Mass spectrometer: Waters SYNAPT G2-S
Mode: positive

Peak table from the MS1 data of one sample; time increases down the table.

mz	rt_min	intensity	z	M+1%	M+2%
161.9613	1.05	8.9e2	-	-	-
560.0766	1.05	7.7e2	-	-	-
702.0442	1.05	7.6e2	-	-	-
204.0637	1.05	7.2e2	-	-	-
299.9350	1.05	6.8e2	-	-	-
189.0071	1.05	6.6e2	-	-	-
140.9874	1.05	6.2e2	-	-	-
215.9715	1.05	6.1e2	-	-	-
168.9805	1.05	5.9e2	-	-	-
155.9507	1.05	5.7e2	-	-	-
124.9915	1.05	5.3e2	-	-	-
290.0569	1.10	3.6e3	-	-	-
651.1060	1.10	3.5e3	-	-	-
381.0880	1.10	3.5e3	-	-	-
182.0816	1.10	3.2e3	-	-	-
235.0203	1.10	3.0e3	-	-	-
276.5665	1.10	3.0e3	-	-	-
290.1350	1.10	3.0e3	-	-	-
361.0016	1.10	2.6e3	-	-	-
177.0332	1.10	2.4e3	-	-	-
334.0421	1.10	2.4e3	-	-	-
261.0547	1.10	2.3e3	-	-	-
362.0081	1.10	2.2e3	-	-	-
238.0508	1.10	2.2e3	-	-	-
669.0780	1.10	1.6e3	-	-	-
421.0836	1.10	1.5e3	-	-	-
245.0590	1.10	1.5e3	-	-	-
335.0440	1.10	1.4e3	-	-	-
261.5349	1.10	1.4e3	-	-	-
233.0595	1.10	1.3e3	-	-	-
209.0051	1.10	1.3e3	-	-	-
466.1060	1.10	1.2e3	-	-	-
231.0117	1.10	1.2e3	-	-	-
306.0744	1.10	1.1e3	-	-	-
242.9828	1.10	1.1e3	-	-	-
145.9662	1.10	1.1e3	-	-	-
199.0716	1.10	1.1e3	-	-	-
193.9302	1.10	1.0e3	-	-	-
224.0530	1.10	1.0e3	-	-	-
199.9607	1.10	9.7e2	-	-	-
353.0147	1.10	9.2e2	-	-	-
364.0628	1.10	8.8e2	-	-	-
131.9510	1.10	8.0e2	-	-	-
291.0645	1.10	7.2e2	-	-	-
142.0503	1.10	6.9e2	-	-	-
162.0222	1.10	6.5e2	-	-	-
153.9117	1.10	6.4e2	-	-	-
319.0621	1.10	6.0e2	-	-	-
340.0607	1.10	6.0e2	-	-	-
102.0554	1.10	5.6e2	-	-	-
245.9202	1.10	3.7e2	-	-	-
173.5236	1.10	3.4e2	-	-	-
207.9689	1.10	2.8e2	-	-	-
123.0558	1.18	2.6e3	-	-	-
183.9457	1.18	3.1e2	-	-	-
157.9665	1.24	6.0e2	-	-	-
169.9071	1.24	3.1e2	-	-	-
127.9792	1.24	2.8e2	-	-	-
267.1344	1.24	2.8e2	-	-	-
194.9599	1.24	2.7e2	-	-	-
242.0997	1.32	2.1e3	-	-	-
184.9799	1.32	2.0e3	-	-	-
162.9977	1.32	1.8e3	-	-	-
138.9712	1.32	1.7e3	-	-	-
267.9328	1.32	1.5e3	-	-	-
330.9980	1.32	1.1e3	-	-	-
132.1020	1.32	9.2e2	-	-	-
176.0665	1.32	8.9e2	-	-	-
337.0423	1.32	7.5e2	-	-	-
221.9282	1.32	3.5e2	-	-	-
119.0183	1.32	3.3e2	-	-	-
127.9559	1.32	3.1e2	-	-	-
141.9717	1.32	2.7e2	-	-	-
112.9677	1.32	2.6e2	-	-	-
172.9775	1.38	5.2e2	-	-	-
113.9403	1.38	4.6e2	-	-	-
223.9426	1.38	3.5e2	-	-	-
234.9311	1.38	2.8e2	-	-	-
183.9234	1.38	2.7e2	-	-	-
191.9408	1.46	1.9e3	-	-	-
139.9567	1.46	4.0e2	-	-	-
158.9969	1.46	3.1e2	-	-	-
193.1309	1.46	2.9e2	-	-	-
118.9205	1.46	2.7e2	-	-	-
105.9634	1.46	2.4e2	-	-	-
358.9798	1.46	1.9e2	-	-	-
159.0284	1.52	2.4e3	-	-	-
306.0813	1.52	2.4e3	-	-	-
153.0660	1.52	1.6e3	-	-	-
371.6042	1.52	1.4e3	2	29	-
229.1548	1.52	4.7e2	-	-	-
209.9405	1.52	4.5e2	-	-	-
116.9750	1.52	4.2e2	-	-	-
197.9612	1.52	3.8e2	-	-	-
484.1074	1.52	3.8e2	-	-	-
247.8868	1.52	3.7e2	-	-	-
250.9547	1.52	3.4e2	-	-	-
173.9308	1.52	3.0e2	-	-	-
188.9386	1.52	2.9e2	-	-	-
130.0086	1.52	2.1e2	-	-	-
180.9838	1.52	1.7e2	-	-	-
151.9228	1.57	1.5e3	-	-	-
220.1153	1.57	7.3e2	-	-	-
286.9218	1.57	6.5e2	-	-	-
150.9149	1.57	5.1e2	-	-	-
134.9426	1.57	4.4e2	-	-	-
213.9239	1.57	4.1e2	-	-	-
144.9920	1.57	3.3e2	-	-	-
145.1053	1.57	3.3e2	-	-	-
143.9591	1.57	3.0e2	-	-	-
110.0090	1.57	2.5e2	-	-	-
194.9332	1.57	2.4e2	-	-	-
179.9176	1.65	5.2e2	-	-	-
193.9165	1.65	4.7e2	-	-	-
179.9909	1.65	4.7e2	-	-	-
149.9074	1.65	3.8e2	-	-	-
219.9326	1.65	3.4e2	-	-	-
237.9347	1.65	2.8e2	-	-	-
265.9041	1.65	2.2e2	-	-	-
206.9489	1.65	1.9e2	-	-	-
268.9104	1.71	3.7e3	1	22	11
236.9384	1.71	1.0e3	-	-	-
127.0872	1.71	7.3e2	-	-	-
227.8842	1.71	3.9e2	-	-	-
223.9065	1.71	3.8e2	-	-	-
159.9570	1.71	3.6e2	-	-	-
108.9619	1.71	3.6e2	-	-	-
279.8656	1.71	2.7e2	-	-	-
170.9774	1.71	1.9e2	-	-	-
194.1180	1.79	1.8e3	-	-	-
192.9488	1.79	1.2e3	-	-	-
209.9282	1.79	1.2e3	-	-	-
173.0921	1.79	1.1e3	-	-	-
181.9331	1.79	9.5e2	-	-	-
187.1264	1.79	4.8e2	-	-	-
237.9394	1.79	3.0e2	-	-	-
192.9319	1.79	2.5e2	-	-	-
213.8891	1.79	2.1e2	-	-	-
173.0794	1.85	3.7e3	-	-	-
275.1094	1.85	1.9e3	-	-	-
308.0902	1.93	9.6e2	-	-	-
381.0771	1.93	5.7e2	-	-	-
196.9134	1.93	3.9e2	-	-	-
160.0759	1.99	3.2e3	-	-	-
157.0839	1.99	3.1e3	-	-	-
130.0655	1.99	2.8e3	-	-	-
201.0739	1.99	1.3e3	-	-	-
243.0442	1.99	1.0e3	-	-	-
225.0731	2.04	3.7e3	-	-	-
187.0947	2.04	1.0e3	-	-	-
156.0425	2.04	4.0e2	-	-	-
144.9821	2.04	3.9e2	-	-	-
213.1097	2.13	3.5e3	-	-	-
136.0763	2.13	3.2e3	-	-	-
239.0890	2.13	2.3e3	-	-	-
119.0502	2.13	1.0e3	-	-	-
147.0432	2.13	6.1e2	-	-	-
359.1304	2.18	2.2e3	-	-	-
116.0715	2.18	1.8e3	-	-	-
414.2699	2.18	6.3e2	-	-	-
259.1153	2.18	4.2e2	-	-	-
114.0919	2.27	2.2e3	-	-	-
267.1196	2.27	1.4e3	-	-	-
341.1202	2.27	1.0e3	-	-	-
695.7882	2.32	3.5e3	-	-	-
116.9743	2.32	5.1e2	-	-	-
211.0944	2.41	2.2e3	-	-	-
704.6765	2.41	5.0e2	-	-	-
137.9645	2.41	4.8e2	-	-	-
221.1383	2.47	1.8e3	-	-	-
209.9312	2.47	6.3e2	-	-	-
283.1148	2.53	1.4e3	-	-	-
251.1249	2.53	1.3e3	-	-	-
123.0810	2.61	2.1e3	-	-	-
754.3697	2.61	7.2e2	-	-	-
114.9658	2.61	4.5e2	-	-	-
766.3797	2.66	1.5e3	-	-	-
182.0580	2.66	4.2e2	-	-	-
653.9937	2.74	3.8e3	-	-	-
820.8563	2.74	7.8e2	-	-	-
144.9926	2.74	5.7e2	-	-	-
821.8744	2.74	4.7e2	-	-	-
670.3396	2.74	3.4e2	-	-	-
149.0238	2.74	2.7e2	-	-	-
574.2228	2.80	2.9e3	2	58	-
585.2126	2.80	2.0e3	2	73	-
622.1834	2.80	1.6e3	2	40	-
582.1984	2.80	1.3e3	2	63	-
625.1915	2.80	1.0e3	-	-	-
590.1888	2.80	9.3e2	-	-	-
563.2325	2.80	8.6e2	-	-	-
589.6873	2.80	7.8e2	-	-	-
377.2138	2.88	2.7e3	-	-	-
667.0497	2.88	1.9e3	-	-	-
582.2072	2.88	1.3e3	2	64	-
138.9639	2.88	6.0e2	-	-	-
193.9148	2.88	5.1e2	-	-	-
307.8603	2.88	3.2e2	-	-	-
177.1277	2.88	3.0e2	-	-	-
251.1258	2.94	1.6e3	-	-	-
667.4766	2.94	1.1e3	-	-	-
116.9749	2.94	7.1e2	-	-	-
623.1809	2.94	2.6e2	-	-	-
303.1777	3.00	1.6e3	-	-	-
158.1180	3.00	7.1e2	-	-	-
307.1527	3.00	5.4e2	-	-	-
119.0886	3.00	3.0e2	-	-	-
110.9763	3.00	2.0e2	-	-	-
140.9604	3.08	4.0e2	-	-	-
205.0828	3.08	3.5e2	-	-	-
217.8864	3.08	2.9e2	-	-	-
308.8707	3.08	2.4e2	-	-	-
679.1696	3.14	1.5e3	-	-	-
166.9587	3.14	5.4e2	-	-	-
207.9849	3.14	3.7e2	-	-	-
648.0060	3.14	3.3e2	-	-	-
133.0644	3.14	3.1e2	-	-	-
223.0943	3.21	2.0e3	-	-	-
221.1157	3.21	2.4e2	-	-	-
347.2037	3.27	1.5e3	-	-	-
214.9176	3.27	5.1e2	-	-	-
166.0862	3.27	4.2e2	-	-	-
138.9656	3.27	3.7e2	-	-	-
113.9407	3.27	3.0e2	-	-	-
145.9554	3.27	2.9e2	-	-	-
134.9428	3.27	2.7e2	-	-	-
105.9631	3.27	2.3e2	-	-	-
295.1522	3.35	5.9e2	-	-	-
196.8863	3.35	3.6e2	-	-	-
191.9313	3.35	2.9e2	-	-	-
784.5947	3.35	2.7e2	-	-	-
271.1517	3.41	1.2e3	-	-	-
227.1258	3.41	6.3e2	-	-	-
361.1824	3.41	5.4e2	-	-	-
220.1159	3.41	4.4e2	-	-	-
101.9406	3.41	4.1e2	-	-	-
458.9011	3.41	3.5e2	-	-	-
210.9400	3.41	2.7e2	-	-	-
104.9540	3.41	2.1e2	-	-	-
117.9601	3.47	1.5e3	-	-	-
140.9927	3.47	6.9e2	-	-	-
309.1675	3.47	4.0e2	-	-	-
358.9797	3.47	3.1e2	-	-	-
242.8800	3.47	1.6e2	-	-	-
118.0661	3.55	7.6e2	-	-	-
196.9118	3.55	4.5e2	-	-	-
247.8933	3.55	4.1e2	-	-	-
193.1316	3.55	4.1e2	-	-	-
229.1412	3.60	3.5e3	-	-	-
391.2291	3.60	1.8e3	-	-	-
243.1206	3.60	1.2e3	-	-	-
215.9783	3.60	5.4e2	-	-	-
246.8940	3.60	3.9e2	-	-	-
110.0091	3.60	3.8e2	-	-	-
124.0871	3.60	3.7e2	-	-	-
279.8652	3.60	3.5e2	-	-	-
414.2745	3.60	2.7e2	-	-	-
158.0031	3.60	1.8e2	-	-	-
309.9368	3.68	8.9e2	-	-	-
365.1052	3.68	6.7e2	-	-	-
225.9110	3.68	4.3e2	-	-	-
261.1305	3.68	3.7e2	-	-	-
197.9084	3.68	3.7e2	-	-	-
243.8838	3.74	5.1e2	-	-	-
116.0532	3.74	3.6e2	-	-	-
331.8849	3.74	3.1e2	-	-	-
209.9405	3.82	5.2e2	-	-	-
291.8617	3.82	4.7e2	-	-	-
509.2922	3.82	4.6e2	-	-	-
193.9309	3.82	3.8e2	-	-	-
209.0794	3.82	3.8e2	-	-	-
405.2083	3.82	3.6e2	-	-	-
239.0868	3.82	3.1e2	-	-	-
239.9573	3.82	2.5e2	-	-	-
181.9334	3.88	8.8e2	-	-	-
768.3588	3.88	7.7e2	2	97	-
317.1923	3.88	5.9e2	-	-	-
250.9527	3.88	3.1e2	-	-	-
127.9676	3.88	2.8e2	-	-	-
154.9669	3.88	2.1e2	-	-	-
140.9947	3.94	7.7e2	-	-	-
192.9367	3.94	3.8e2	-	-	-
119.0895	3.94	3.5e2	-	-	-
125.9651	3.94	3.4e2	-	-	-
251.9030	3.94	3.1e2	-	-	-
288.8623	3.94	2.5e2	-	-	-
184.8856	4.02	1.8e3	-	-	-
435.2558	4.02	1.2e3	-	-	-
102.9549	4.02	7.0e2	-	-	-
213.9227	4.02	6.2e2	-	-	-
243.8869	4.02	5.6e2	-	-	-
242.8921	4.02	4.8e2	-	-	-
270.9055	4.02	4.2e2	-	-	-
119.9574	4.02	2.9e2	-	-	-
131.9299	4.02	1.7e2	-	-	-
111.9688	4.07	9.4e2	-	-	-
768.8566	4.07	4.8e2	-	-	-
291.8589	4.07	3.4e2	-	-	-
126.9603	4.07	3.0e2	-	-	-
246.8616	4.07	2.2e2	-	-	-
124.9651	4.15	6.4e2	-	-	-
258.8870	4.15	3.3e2	-	-	-
195.9296	4.15	3.0e2	-	-	-
207.9854	4.15	2.7e2	-	-	-
105.9547	4.15	2.5e2	-	-	-
141.9591	4.21	1.7e3	-	-	-
250.9000	4.21	1.1e3	-	-	-
199.1805	4.21	5.1e2	-	-	-
150.9148	4.21	4.4e2	-	-	-
381.0796	4.21	4.3e2	-	-	-
250.9549	4.21	3.2e2	-	-	-
101.9577	4.21	2.9e2	-	-	-
210.1134	4.21	2.3e2	-	-	-
136.0621	4.21	2.3e2	-	-	-
189.9365	4.21	2.0e2	-	-	-
139.9644	4.21	1.9e2	-	-	-
185.1145	4.29	1.6e3	-	-	-
191.9333	4.29	4.6e2	-	-	-
136.9215	4.29	4.0e2	-	-	-
182.9629	4.29	2.6e2	-	-	-
361.2220	4.35	7.7e2	-	-	-
220.9332	4.35	2.8e2	-	-	-
157.0856	4.40	1.6e3	-	-	-
277.1017	4.40	1.4e3	-	-	-
289.0594	4.40	7.8e2	-	-	-
282.2220	4.40	4.7e2	-	-	-
309.1669	4.40	4.1e2	-	-	-
156.0423	4.40	3.9e2	-	-	-
110.9761	4.40	2.2e2	-	-	-
118.0659	4.48	7.1e2	-	-	-
135.9928	4.48	5.2e2	-	-	-
323.1463	4.48	3.4e2	-	-	-
195.1207	4.48	1.9e2	-	-	-
159.9577	4.54	4.6e2	-	-	-
236.1675	4.54	3.8e2	-	-	-
221.1621	4.54	2.8e2	-	-	-
158.0042	4.54	1.9e2	-	-	-
181.9858	4.54	1.8e2	-	-	-
156.8904	4.62	1.4e3	-	-	-
270.9086	4.62	4.9e2	-	-	-
165.9913	4.62	2.6e2	-	-	-
690.6538	4.68	1.2e3	-	-	-
213.8892	4.68	5.7e2	-	-	-
479.2822	4.68	5.2e2	1	40	-
174.1281	4.68	3.4e2	-	-	-
311.2558	4.68	3.1e2	-	-	-
192.9239	4.68	2.6e2	-	-	-
219.8990	4.68	2.5e2	-	-	-
194.9293	4.68	1.9e2	-	-	-
115.9647	4.76	3.2e3	-	-	-
290.8582	4.76	1.2e3	-	-	-
301.0750	4.76	6.3e2	-	-	-
114.9649	4.76	5.6e2	-	-	-
237.9364	4.76	4.3e2	-	-	-
104.0092	4.76	2.4e2	-	-	-
122.9644	4.76	1.5e2	-	-	-
167.9176	4.82	1.5e3	-	-	-
209.9397	4.82	9.0e2	-	-	-
273.1679	4.82	6.0e2	-	-	-
755.6111	4.82	2.5e2	-	-	-
246.8624	4.82	2.5e2	-	-	-
239.9560	4.82	2.4e2	-	-	-
217.8879	4.82	2.4e2	-	-	-
116.0529	4.82	1.8e2	-	-	-
223.9064	4.87	4.8e2	-	-	-
109.9702	4.87	3.8e2	-	-	-
217.8600	4.87	3.7e2	-	-	-
169.9334	4.87	2.4e2	-	-	-
135.0444	4.87	2.3e2	-	-	-
405.2455	4.95	6.8e2	-	-	-
177.9481	4.95	6.4e2	-	-	-
140.9953	4.95	6.3e2	-	-	-
291.8583	4.95	5.0e2	-	-	-
192.9309	4.95	4.1e2	-	-	-
220.8741	4.95	2.4e2	-	-	-
192.9395	4.95	2.2e2	-	-	-
116.9622	4.95	2.1e2	-	-	-
154.9909	4.95	1.8e2	-	-	-
168.9178	4.95	1.8e2	-	-	-
216.8895	4.95	1.5e2	-	-	-
102.0136	5.01	1.0e3	-	-	-
179.9173	5.01	4.9e2	-	-	-
142.9838	5.01	2.4e2	-	-	-
201.0737	5.01	2.3e2	-	-	-
125.9739	5.01	1.9e2	-	-	-
313.8817	5.01	1.5e2	-	-	-
202.8967	5.01	1.4e2	-	-	-
236.9388	5.09	1.6e3	-	-	-
193.9171	5.09	6.0e2	-	-	-
196.9134	5.09	4.7e2	-	-	-
217.8839	5.09	4.0e2	-	-	-
288.9213	5.09	4.0e2	-	-	-
381.0764	5.09	3.3e2	-	-	-
242.8910	5.09	3.1e2	-	-	-
245.8794	5.09	2.9e2	-	-	-
157.8904	5.09	2.7e2	-	-	-
207.9864	5.09	1.9e2	-	-	-
308.8688	5.09	1.9e2	-	-	-
209.9282	5.15	1.1e3	-	-	-
286.9214	5.15	9.3e2	-	-	-
